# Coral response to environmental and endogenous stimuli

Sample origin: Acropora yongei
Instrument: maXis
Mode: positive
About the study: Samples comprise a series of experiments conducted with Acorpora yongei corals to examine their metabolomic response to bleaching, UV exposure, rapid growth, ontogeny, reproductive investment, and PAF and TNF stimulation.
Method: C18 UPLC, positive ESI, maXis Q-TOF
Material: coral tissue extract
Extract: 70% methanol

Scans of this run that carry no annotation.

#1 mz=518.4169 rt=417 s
very strong, over 50%:
104.106
strong, 20 to 50%:
445.335; 442.492; 431.298; 405.312; 387.871; 375.291; 354.959; 330.850; 264.965; 257.174; 248.208; 187.074; 132.101

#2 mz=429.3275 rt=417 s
very strong, over 50%:
429.322
medium, 5 to 20%:
410.223; 385.171; 331.846; 311.290; 294.345; 287.917; 274.901; 207.137; 164.121; 127.074; 123.043; 118.969; 109.065

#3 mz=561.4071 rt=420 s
very strong, over 50%:
561.403
strong, 20 to 50%:
461.266; 400.275; 393.278; 252.042; 213.120
medium, 5 to 20%:
473.320; 460.749; 351.137; 331.219; 310.909; 263.192; 245.107; 165.099

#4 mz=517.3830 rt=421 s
very strong, over 50%:
515.183; 386.088; 382.908; 354.878; 353.217; 342.895; 295.158; 290.180; 288.129; 232.108; 185.078; 183.061; 155.011; 133.099

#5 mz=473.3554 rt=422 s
very strong, over 50%:
470.778; 433.056; 410.880; 399.287; 370.824; 365.155; 344.220; 333.839; 332.183; 315.131; 293.168; 227.207; 209.084; 179.007

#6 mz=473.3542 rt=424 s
very strong, over 50%:
406.226; 389.165; 357.036; 322.834; 315.093; 293.213; 275.162; 268.120; 262.109; 220.936; 199.057; 181.117; 180.072; 170.051

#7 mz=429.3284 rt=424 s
very strong, over 50%:
427.483; 427.245; 349.197; 342.881; 311.134; 273.083; 261.938; 253.123; 249.203; 211.132; 199.066; 179.146; 158.966; 139.074

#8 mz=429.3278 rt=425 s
very strong, over 50%:
429.322
medium, 5 to 20%:
312.290; 311.290; 297.961; 292.119; 269.104; 246.921; 230.904; 197.074; 177.087; 171.009; 158.956; 123.041; 103.070

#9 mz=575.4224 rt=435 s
very strong, over 50%:
511.240; 463.261; 392.885; 374.848; 337.245; 328.870; 323.153; 322.891; 320.190; 311.265; 287.128; 259.156; 244.084; 173.054

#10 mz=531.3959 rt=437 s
very strong, over 50%:
469.264; 441.163; 421.502; 388.236; 376.893; 349.187; 341.391; 313.301; 303.155; 295.108; 136.113; 133.079; 107.968; 93.012

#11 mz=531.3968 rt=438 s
very strong, over 50%:
531.390
medium, 5 to 20%:
465.323; 449.279; 403.275; 388.232; 377.117; 367.200; 366.926; 365.189; 357.905; 331.259; 261.133; 197.080; 179.104

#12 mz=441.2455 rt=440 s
very strong, over 50%:
383.150; 377.875; 340.332; 331.123; 302.147; 298.924; 298.182; 261.124; 249.112; 210.072; 169.050; 163.080; 138.009; 123.041

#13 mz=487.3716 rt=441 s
very strong, over 50%:
367.196
strong, 20 to 50%:
422.818; 417.262; 414.256; 395.195; 389.864; 369.197; 320.189; 304.059; 301.172; 291.144; 281.884; 256.893; 256.124

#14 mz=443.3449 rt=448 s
very strong, over 50%:
440.368; 423.219; 405.136; 372.190; 331.111; 331.038; 315.128; 298.883; 291.909; 260.866; 239.051; 220.928; 149.003; 115.079

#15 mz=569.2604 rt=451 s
very strong, over 50%:
552.910; 499.421; 437.213; 420.183; 388.718; 367.174; 348.205; 311.251; 309.183; 282.915; 264.136; 260.870; 226.953; 158.962

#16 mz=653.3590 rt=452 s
very strong, over 50%:
651.139; 636.353; 635.344; 618.346; 593.322; 531.312; 467.288; 199.060
strong, 20 to 50%:
576.324; 558.315; 549.305; 533.274; 437.209; 365.178

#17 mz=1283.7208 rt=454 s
very strong, over 50%:
654.347; 653.344
medium, 5 to 20%:
968.538; 923.126; 658.532; 656.323; 655.348; 653.521; 625.794; 532.340; 495.239; 447.909
weak, up to 5%:
1217.351; 656.387

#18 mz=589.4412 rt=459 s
very strong, over 50%:
515.364; 478.452; 447.130; 406.832; 404.851; 378.328; 378.222; 356.900; 320.143; 291.144; 267.130; 245.089; 235.125; 197.077

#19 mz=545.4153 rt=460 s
very strong, over 50%:
522.800; 501.337; 470.889; 378.423; 376.957; 324.903; 301.154; 282.900; 262.911; 256.946; 194.940; 181.120; 163.151; 133.086

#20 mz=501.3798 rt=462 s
very strong, over 50%:
501.374
medium, 5 to 20%:
499.295; 488.481; 443.346; 394.827; 337.113; 282.904; 278.197; 277.133; 267.156; 251.126; 199.150; 187.145; 157.102

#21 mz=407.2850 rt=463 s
very strong, over 50%:
295.148
strong, 20 to 50%:
403.175; 369.224; 296.156; 291.086; 290.214; 283.959; 282.173; 281.180; 267.192; 225.910; 224.921; 177.096; 129.825

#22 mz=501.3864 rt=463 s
very strong, over 50%:
499.290; 423.280; 399.221; 397.882; 373.135; 309.921; 300.882; 220.936; 218.938; 199.945; 197.110; 182.913; 158.970; 90.979

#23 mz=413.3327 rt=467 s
very strong, over 50%:
373.270; 367.181; 342.896; 313.209; 230.930; 222.911; 218.109; 217.093; 194.934; 139.038
strong, 20 to 50%:
411.240; 349.227; 314.224; 290.876

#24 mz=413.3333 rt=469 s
very strong, over 50%:
367.199
strong, 20 to 50%:
246.156; 189.017; 150.130; 121.102; 108.092; 99.043
medium, 5 to 20%:
371.024; 368.204; 323.145; 267.159; 237.086; 222.905; 140.957

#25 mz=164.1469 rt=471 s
very strong, over 50%:
135.103
strong, 20 to 50%:
164.146; 149.119; 134.097
medium, 5 to 20%:
150.120; 147.080; 146.078; 121.102; 121.084; 120.085; 119.065; 110.974; 100.957

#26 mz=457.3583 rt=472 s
very strong, over 50%:
441.304; 415.249; 386.160; 384.859; 341.152; 340.160; 314.203; 295.104; 271.129; 270.183; 179.141; 163.080; 154.020; 123.041

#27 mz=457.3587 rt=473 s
very strong, over 50%:
457.352
medium, 5 to 20%:
455.263; 455.216; 397.254; 388.278; 345.192; 343.176; 341.214; 307.082; 301.065; 270.137; 235.131; 197.074; 192.939

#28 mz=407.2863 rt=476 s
very strong, over 50%:
281.174
strong, 20 to 50%:
169.049
medium, 5 to 20%:
348.212; 347.296; 347.199; 337.204; 296.164; 295.151; 283.182; 282.185; 256.880; 214.083; 140.957; 127.107

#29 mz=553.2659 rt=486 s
very strong, over 50%:
551.347; 443.221; 421.227; 419.176; 400.164; 349.123; 318.859; 281.176; 226.945; 221.078; 213.007; 211.143; 197.986; 192.953

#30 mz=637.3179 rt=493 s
very strong, over 50%:
581.238
strong, 20 to 50%:
582.248; 525.181; 393.083; 337.027; 226.954
medium, 5 to 20%:
635.482; 582.505; 395.088; 394.902; 348.271; 309.210; 281.096; 251.120

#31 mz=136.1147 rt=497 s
very strong, over 50%:
136.113; 121.089; 120.080
strong, 20 to 50%:
134.098; 122.091; 118.066; 106.066
medium, 5 to 20%:
133.088; 121.145; 120.863; 116.933; 107.072; 94.068

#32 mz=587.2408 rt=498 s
very strong, over 50%:
544.243; 543.275; 528.209; 527.210; 511.205; 395.796; 301.212
strong, 20 to 50%:
585.544; 543.230; 512.225; 499.206; 484.263; 331.208; 150.130

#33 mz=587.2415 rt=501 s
very strong, over 50%:
543.240; 540.878; 527.206; 513.216; 511.230; 511.201; 499.201; 481.067; 440.184; 419.318; 395.195; 135.001
strong, 20 to 50%:
240.166; 139.040

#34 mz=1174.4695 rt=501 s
very strong, over 50%:
588.229; 587.228
medium, 5 to 20%:
1057.331; 1043.290; 819.391; 782.118; 604.770; 599.881; 597.680; 590.250; 589.237; 587.333; 245.962; 227.955

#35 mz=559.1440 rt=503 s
very strong, over 50%:
513.135; 459.332; 411.227; 400.729; 387.318; 385.268; 325.219; 308.921; 301.199; 278.167; 246.149; 226.946; 181.084; 158.966

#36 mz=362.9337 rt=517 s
very strong, over 50%:
361.268; 361.231; 324.148; 226.947; 225.107; 225.035; 218.895; 208.113; 167.041; 158.962
strong, 20 to 50%:
355.215; 335.249; 293.142; 265.059

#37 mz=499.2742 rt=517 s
very strong, over 50%:
226.953
strong, 20 to 50%:
341.175; 315.162; 193.086; 158.963; 140.065
medium, 5 to 20%:
496.277; 415.862; 385.133; 361.156; 348.154; 319.012; 228.957; 178.101

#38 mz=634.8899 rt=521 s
very strong, over 50%:
226.950
strong, 20 to 50%:
379.167; 158.962
medium, 5 to 20%:
632.388; 631.432; 409.292; 381.453; 377.936; 347.855; 317.982; 315.905; 307.068; 249.146; 183.121

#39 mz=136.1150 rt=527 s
very strong, over 50%:
136.112; 121.089; 120.081
strong, 20 to 50%:
134.095
medium, 5 to 20%:
134.047; 132.087; 122.092; 118.061; 108.067; 107.068; 106.065; 105.055; 102.050; 94.082

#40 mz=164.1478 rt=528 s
very strong, over 50%:
135.103; 134.097
medium, 5 to 20%:
149.123; 148.121; 146.832; 136.107; 121.089; 120.079; 119.071; 118.061; 107.070

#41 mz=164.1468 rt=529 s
very strong, over 50%:
135.103; 134.096
strong, 20 to 50%:
148.108; 119.060
medium, 5 to 20%:
164.145; 149.120; 148.088; 147.104; 144.078; 132.082; 132.064; 120.076; 120.068; 106.063

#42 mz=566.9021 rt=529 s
very strong, over 50%:
226.952
strong, 20 to 50%:
223.940; 158.966
medium, 5 to 20%:
537.813; 424.181; 405.223; 380.385; 347.833; 281.145; 272.155; 265.090; 208.071; 161.030; 123.118

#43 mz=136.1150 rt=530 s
very strong, over 50%:
121.088; 120.081
strong, 20 to 50%:
136.113; 134.097; 106.068
medium, 5 to 20%:
132.081; 130.068; 122.091; 119.069; 108.075; 107.070; 96.080; 94.072; 91.068

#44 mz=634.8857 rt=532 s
very strong, over 50%:
226.952
strong, 20 to 50%:
294.933
medium, 5 to 20%:
437.841; 420.835; 399.189; 397.251; 362.920; 362.865; 347.151; 343.195; 278.118; 277.103; 227.951; 158.966

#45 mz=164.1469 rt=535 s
very strong, over 50%:
135.102; 134.098
strong, 20 to 50%:
149.118; 148.113; 132.089; 120.082
medium, 5 to 20%:
164.144; 147.100; 146.095; 136.104; 135.124; 121.091; 118.062; 107.072

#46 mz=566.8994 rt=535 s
very strong, over 50%:
226.951
strong, 20 to 50%:
230.943; 158.965
medium, 5 to 20%:
532.870; 388.848; 386.912; 381.291; 373.894; 357.153; 355.192; 340.822; 235.132; 228.921; 207.146

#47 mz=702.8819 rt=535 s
very strong, over 50%:
226.951
strong, 20 to 50%:
362.926; 160.965
medium, 5 to 20%:
575.315; 438.908; 393.299; 378.921; 375.280; 363.936; 233.116; 233.074; 200.949; 184.087; 158.962

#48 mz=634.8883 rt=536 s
very strong, over 50%:
226.952
strong, 20 to 50%:
294.940; 158.965
medium, 5 to 20%:
633.385; 598.902; 573.334; 533.356; 362.926; 353.251; 339.173; 301.217; 294.150; 280.116; 278.151

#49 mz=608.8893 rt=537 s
very strong, over 50%:
200.953
strong, 20 to 50%:
336.922
medium, 5 to 20%:
606.911; 591.285; 428.900; 408.246; 270.998; 266.987; 226.950; 208.101; 191.102; 158.964; 147.121; 133.102

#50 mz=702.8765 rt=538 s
very strong, over 50%:
226.951
strong, 20 to 50%:
362.928; 294.941; 158.965
medium, 5 to 20%:
665.588; 626.396; 615.896; 543.320; 500.865; 466.877; 383.878; 363.920; 346.224; 295.934

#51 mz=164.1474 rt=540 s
very strong, over 50%:
135.104
strong, 20 to 50%:
149.118; 148.114; 136.105; 134.097; 121.092; 120.082
medium, 5 to 20%:
147.095; 133.093; 133.077; 122.094; 107.073; 100.955; 93.056

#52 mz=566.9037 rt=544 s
very strong, over 50%:
226.953
strong, 20 to 50%:
158.962
medium, 5 to 20%:
565.292; 484.324; 477.238; 465.241; 419.260; 378.822; 361.229; 349.219; 332.143; 262.921; 227.959; 107.970

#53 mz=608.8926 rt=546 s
very strong, over 50%:
200.953
strong, 20 to 50%:
158.962
medium, 5 to 20%:
606.411; 593.372; 446.903; 327.142; 294.945; 290.079; 268.941; 250.880; 226.959; 223.125; 201.963; 197.975

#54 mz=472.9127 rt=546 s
very strong, over 50%:
200.952
strong, 20 to 50%:
471.314; 335.255; 303.123; 223.095; 137.015; 135.001
medium, 5 to 20%:
359.884; 268.958; 267.117; 241.114; 137.059; 136.111; 129.989

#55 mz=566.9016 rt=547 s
very strong, over 50%:
226.953; 158.965
medium, 5 to 20%:
377.182; 345.181; 341.163; 327.348; 240.916; 228.960; 228.899; 209.072; 203.144; 159.969; 122.948; 90.977

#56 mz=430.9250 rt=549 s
very strong, over 50%:
158.966
strong, 20 to 50%:
226.948; 140.962
medium, 5 to 20%:
429.327; 365.187; 311.304; 297.190; 269.138; 249.163; 204.062; 158.992; 156.953; 111.082; 90.979

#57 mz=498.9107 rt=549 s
very strong, over 50%:
226.951; 158.964
medium, 5 to 20%:
497.329; 496.823; 485.857; 439.385; 424.839; 389.347; 355.174; 347.067; 345.771; 322.867; 250.859; 174.955

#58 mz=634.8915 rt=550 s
very strong, over 50%:
226.953
strong, 20 to 50%:
395.944; 158.964
medium, 5 to 20%:
572.483; 425.183; 362.933; 317.231; 295.114; 285.228; 279.122; 243.208; 147.119; 118.064; 90.979

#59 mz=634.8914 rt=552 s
very strong, over 50%:
226.952
strong, 20 to 50%:
294.941; 158.962
medium, 5 to 20%:
556.763; 547.448; 527.338; 430.838; 323.184; 295.163; 257.189; 227.958; 197.133; 169.102; 129.055

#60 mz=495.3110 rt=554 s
very strong, over 50%:
226.952; 158.967
strong, 20 to 50%:
423.248; 386.167; 334.840; 333.298; 294.939; 289.178; 277.110; 269.859; 263.115; 261.153; 233.079; 226.871

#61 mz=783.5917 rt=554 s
very strong, over 50%:
393.297
strong, 20 to 50%:
413.266; 394.300
medium, 5 to 20%:
414.273; 378.921; 226.956
weak, up to 5%:
495.314; 431.282; 428.299; 392.245; 391.209; 362.934; 336.930; 264.932

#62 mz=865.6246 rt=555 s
very strong, over 50%:
495.301; 393.296
strong, 20 to 50%:
496.305
medium, 5 to 20%:
497.306; 495.355; 394.997; 394.299; 268.958; 200.949; 158.962
weak, up to 5%:
488.846; 393.231; 302.978; 227.955

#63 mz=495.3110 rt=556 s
very strong, over 50%:
493.185; 434.299; 361.180; 259.245; 226.956; 197.077; 158.965; 139.143; 123.041
strong, 20 to 50%:
389.840; 381.305; 366.913; 288.931; 262.853

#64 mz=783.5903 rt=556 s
very strong, over 50%:
393.298
strong, 20 to 50%:
413.264; 394.301; 226.955
medium, 5 to 20%:
781.677; 781.405; 495.313; 415.219; 414.264; 389.196; 362.910; 333.243; 228.956; 158.964

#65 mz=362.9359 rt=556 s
very strong, over 50%:
361.242; 226.951; 158.965
strong, 20 to 50%:
346.309; 301.220; 294.936; 272.753; 226.898; 219.106; 211.074; 193.093; 174.131; 155.108; 140.961

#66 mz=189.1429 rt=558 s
very strong, over 50%:
149.118; 134.096
medium, 5 to 20%:
174.134; 174.107; 172.956; 171.087; 160.112; 150.127; 146.094; 133.081; 108.904

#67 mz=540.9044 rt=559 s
very strong, over 50%:
200.952
medium, 5 to 20%:
539.282; 464.365; 383.886; 322.869; 311.148; 208.925; 200.869; 195.098; 191.113; 174.949; 162.128; 158.961; 135.003

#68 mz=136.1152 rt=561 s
very strong, over 50%:
121.089
strong, 20 to 50%:
136.114; 134.096; 120.082; 106.065
medium, 5 to 20%:
132.080; 122.092; 120.975; 104.064; 95.078; 94.068; 93.060; 92.060; 91.063

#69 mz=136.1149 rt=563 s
very strong, over 50%:
121.089; 120.081
strong, 20 to 50%:
136.112; 134.097; 106.066
medium, 5 to 20%:
123.097; 122.091; 118.065; 108.084; 107.110; 107.071; 105.056; 94.073; 93.072

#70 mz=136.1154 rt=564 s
very strong, over 50%:
121.088; 120.081
strong, 20 to 50%:
134.096; 122.090; 106.064
medium, 5 to 20%:
132.082; 119.074; 116.063; 108.086; 107.069; 103.055; 94.072; 91.055; 90.975

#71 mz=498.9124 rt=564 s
very strong, over 50%:
158.964
strong, 20 to 50%:
226.949
medium, 5 to 20%:
497.354; 496.840; 483.393; 434.910; 353.263; 353.166; 345.126; 252.940; 228.894; 198.917; 129.984; 90.973

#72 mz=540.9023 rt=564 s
very strong, over 50%:
200.952
medium, 5 to 20%:
539.251; 510.354; 445.348; 364.247; 355.087; 336.116; 320.860; 309.148; 288.881; 251.117; 241.080; 223.090; 197.978

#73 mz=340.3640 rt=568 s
very strong, over 50%:
340.359
medium, 5 to 20%:
338.379; 284.302; 268.299; 257.295; 253.134; 237.939; 209.081; 169.193; 151.078; 135.006; 130.123; 123.085; 109.106

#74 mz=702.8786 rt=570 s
very strong, over 50%:
226.952
strong, 20 to 50%:
362.928; 158.964
medium, 5 to 20%:
590.448; 566.933; 565.390; 430.905; 362.350; 360.353; 336.956; 297.018; 272.915; 227.956; 162.045

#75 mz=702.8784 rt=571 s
very strong, over 50%:
226.952
strong, 20 to 50%:
362.927
medium, 5 to 20%:
430.932; 430.847; 394.297; 378.919; 343.124; 294.939; 243.949; 234.122; 228.950; 184.072; 158.962; 147.000

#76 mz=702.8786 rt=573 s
very strong, over 50%:
226.951
strong, 20 to 50%:
430.913; 362.923; 158.964
medium, 5 to 20%:
476.807; 462.274; 431.917; 429.864; 349.274; 294.939; 258.912; 234.887; 227.018; 215.141

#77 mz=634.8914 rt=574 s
very strong, over 50%:
226.951
strong, 20 to 50%:
158.965
medium, 5 to 20%:
598.391; 583.885; 430.922; 362.931; 329.956; 321.152; 295.938; 294.937; 277.180; 265.960; 235.953; 227.954

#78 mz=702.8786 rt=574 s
very strong, over 50%:
226.951
strong, 20 to 50%:
362.925
medium, 5 to 20%:
701.350; 684.841; 502.903; 489.885; 440.071; 432.911; 430.922; 421.906; 367.230; 216.917; 135.003; 117.088

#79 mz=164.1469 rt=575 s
very strong, over 50%:
135.103; 134.096
strong, 20 to 50%:
164.147; 149.120
medium, 5 to 20%:
148.112; 147.087; 135.137; 134.059; 132.082; 128.065; 121.085; 120.083; 107.078; 91.056

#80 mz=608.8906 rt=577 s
very strong, over 50%:
200.953
strong, 20 to 50%:
265.963; 226.954; 158.963
medium, 5 to 20%:
606.735; 336.927; 310.925; 270.971; 243.947; 202.957; 201.950; 200.985; 199.001; 171.031

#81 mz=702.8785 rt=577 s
very strong, over 50%:
362.929; 226.952
strong, 20 to 50%:
158.964
medium, 5 to 20%:
520.324; 498.909; 430.971; 430.924; 363.928; 313.213; 297.076; 295.928; 252.875; 228.953; 227.964

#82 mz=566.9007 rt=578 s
very strong, over 50%:
226.952
strong, 20 to 50%:
158.963
medium, 5 to 20%:
564.622; 468.324; 430.298; 362.928; 294.856; 244.961; 233.191; 228.956; 135.061; 124.018; 122.065; 90.978

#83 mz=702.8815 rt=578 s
very strong, over 50%:
226.950
strong, 20 to 50%:
362.925
medium, 5 to 20%:
636.800; 569.015; 564.150; 498.907; 430.908; 313.184; 294.941; 281.059; 280.896; 227.955; 200.954; 158.961

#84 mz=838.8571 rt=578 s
very strong, over 50%:
430.915; 226.952
strong, 20 to 50%:
294.938
medium, 5 to 20%:
752.832; 566.970; 498.905; 441.295; 432.911; 431.899; 421.309; 404.904; 362.923; 323.162; 227.955

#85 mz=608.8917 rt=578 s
very strong, over 50%:
200.954
strong, 20 to 50%:
336.932; 226.952
medium, 5 to 20%:
580.834; 442.797; 315.916; 271.972; 218.964; 203.961; 202.971; 201.954; 158.967; 135.005; 129.986

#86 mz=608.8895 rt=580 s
very strong, over 50%:
200.952
strong, 20 to 50%:
226.950; 158.968
medium, 5 to 20%:
575.451; 484.859; 421.198; 373.111; 336.930; 283.257; 249.108; 242.940; 197.972; 193.044; 135.003

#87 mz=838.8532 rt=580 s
very strong, over 50%:
430.912; 362.925; 226.954
strong, 20 to 50%:
566.874; 498.907; 158.960
medium, 5 to 20%:
796.548; 702.879; 568.939; 449.126; 432.911; 431.912; 427.199; 227.951

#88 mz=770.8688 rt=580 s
very strong, over 50%:
430.914; 226.952
strong, 20 to 50%:
498.880; 413.271; 362.928; 294.938; 158.962
medium, 5 to 20%:
638.825; 553.864; 270.985; 265.963; 243.928; 230.927; 227.954

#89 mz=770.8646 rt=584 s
very strong, over 50%:
226.952
strong, 20 to 50%:
362.928; 294.937
medium, 5 to 20%:
551.818; 498.910; 442.879; 431.904; 430.913; 430.844; 410.370; 218.919; 200.960; 158.965; 129.986

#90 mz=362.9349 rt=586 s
very strong, over 50%:
158.963
strong, 20 to 50%:
251.130; 242.042; 230.057; 226.952; 213.010
medium, 5 to 20%:
250.165; 240.052; 231.060; 226.982; 217.055; 184.981; 140.964; 102.955

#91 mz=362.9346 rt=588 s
very strong, over 50%:
226.951; 158.964
strong, 20 to 50%:
307.160; 231.066; 230.062; 227.955; 203.144; 203.110; 164.941; 149.120; 140.957; 90.973
medium, 5 to 20%:
361.241; 232.054
